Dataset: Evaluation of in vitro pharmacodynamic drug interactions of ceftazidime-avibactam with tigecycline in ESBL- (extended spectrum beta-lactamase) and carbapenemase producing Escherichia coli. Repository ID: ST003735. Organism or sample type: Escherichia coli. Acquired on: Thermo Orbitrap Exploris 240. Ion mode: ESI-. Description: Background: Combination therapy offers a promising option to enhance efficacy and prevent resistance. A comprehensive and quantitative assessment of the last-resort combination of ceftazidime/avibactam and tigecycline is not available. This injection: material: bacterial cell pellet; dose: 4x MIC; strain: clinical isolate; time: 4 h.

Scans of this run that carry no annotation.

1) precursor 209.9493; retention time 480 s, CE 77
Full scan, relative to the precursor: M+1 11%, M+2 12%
strong (>30%): 61.988
weak (<5%): 63.993

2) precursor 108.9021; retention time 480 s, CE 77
strong (>30%): 108.902
medium (5-30%): 42.809 44.019 95.714

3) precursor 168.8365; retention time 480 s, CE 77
strong (>30%): 168.836
weak (<5%): 88.064 126.904

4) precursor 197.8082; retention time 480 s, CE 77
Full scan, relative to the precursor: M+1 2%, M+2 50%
strong (>30%): 160.843 162.839 197.808

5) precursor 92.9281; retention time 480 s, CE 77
strong (>30%): 92.928
medium (5-30%): 40.130 81.719

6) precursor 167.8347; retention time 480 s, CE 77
strong (>30%): 132.868 167.835
medium (5-30%): 52.677 54.734 97.891

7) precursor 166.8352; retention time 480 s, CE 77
strong (>30%): 166.836
medium (5-30%): 41.904 45.334 45.773 46.744 48.544 70.554 70.717 109.861

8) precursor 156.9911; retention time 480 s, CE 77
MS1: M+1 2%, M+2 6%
strong (>30%): 59.014
medium (5-30%): 61.988

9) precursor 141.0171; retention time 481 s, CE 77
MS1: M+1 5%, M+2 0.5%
strong (>30%): 59.014

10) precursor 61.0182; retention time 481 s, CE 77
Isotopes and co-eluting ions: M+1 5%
strong (>30%): 61.018
weak (<5%): 42.024 57.024

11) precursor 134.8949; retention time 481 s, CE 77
strong (>30%): 134.895
medium (5-30%): 99.926
weak (<5%): 92.026

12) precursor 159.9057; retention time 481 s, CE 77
strong (>30%): 61.989 159.906
medium (5-30%): 44.941 54.029 89.125 139.914

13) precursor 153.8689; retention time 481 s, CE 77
strong (>30%): 48.000 153.869
medium (5-30%): 66.135 74.257 79.662 91.279

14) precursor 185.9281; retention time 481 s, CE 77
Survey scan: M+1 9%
strong (>30%): 61.988 185.928
medium (5-30%): 72.009 93.920 169.060

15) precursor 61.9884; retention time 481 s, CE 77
strong (>30%): 61.988
medium (5-30%): 45.994

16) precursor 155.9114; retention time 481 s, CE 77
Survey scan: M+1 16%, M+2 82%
strong (>30%): 57.976
medium (5-30%): 42.862 43.488 43.556 61.988 72.459 75.314

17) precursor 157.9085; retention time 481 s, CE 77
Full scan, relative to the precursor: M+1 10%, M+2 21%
strong (>30%): 59.014 60.017
medium (5-30%): 57.976

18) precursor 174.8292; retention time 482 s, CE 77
strong (>30%): 41.637 43.674 45.416 61.471 72.172 143.790 152.886

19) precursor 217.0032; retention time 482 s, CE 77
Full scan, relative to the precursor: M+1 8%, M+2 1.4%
strong (>30%): 59.014 174.993
medium (5-30%): 217.003

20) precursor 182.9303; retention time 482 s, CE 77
strong (>30%): 47.009 55.979 83.025 120.946 153.143 169.997
medium (5-30%): 148.068

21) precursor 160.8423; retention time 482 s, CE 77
strong (>30%): 47.118 47.190 56.605 60.766 62.866 66.668 76.307 83.053 84.402 86.450 96.891

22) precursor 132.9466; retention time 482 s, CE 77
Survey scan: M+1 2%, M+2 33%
strong (>30%): 59.014
medium (5-30%): 97.078

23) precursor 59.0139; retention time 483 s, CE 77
strong (>30%): 59.014
medium (5-30%): 45.549

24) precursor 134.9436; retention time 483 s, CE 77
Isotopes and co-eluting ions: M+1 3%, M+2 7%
strong (>30%): 59.014 92.026

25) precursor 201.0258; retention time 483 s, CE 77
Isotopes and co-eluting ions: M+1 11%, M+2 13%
strong (>30%): 59.014
medium (5-30%): 157.037 201.026

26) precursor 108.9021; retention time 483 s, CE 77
strong (>30%): 42.063 67.030 108.902

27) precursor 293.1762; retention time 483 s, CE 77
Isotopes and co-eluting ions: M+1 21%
strong (>30%): 220.147 221.155 236.106
medium (5-30%): 184.929

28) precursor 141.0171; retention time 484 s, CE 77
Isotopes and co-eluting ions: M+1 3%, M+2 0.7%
strong (>30%): 59.014

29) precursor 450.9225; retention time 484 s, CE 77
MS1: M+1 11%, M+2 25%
strong (>30%): 59.014 156.991

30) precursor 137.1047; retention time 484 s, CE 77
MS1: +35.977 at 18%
strong (>30%): 137.105
medium (5-30%): 93.035 99.767
weak (<5%): 50.237 56.489 84.477
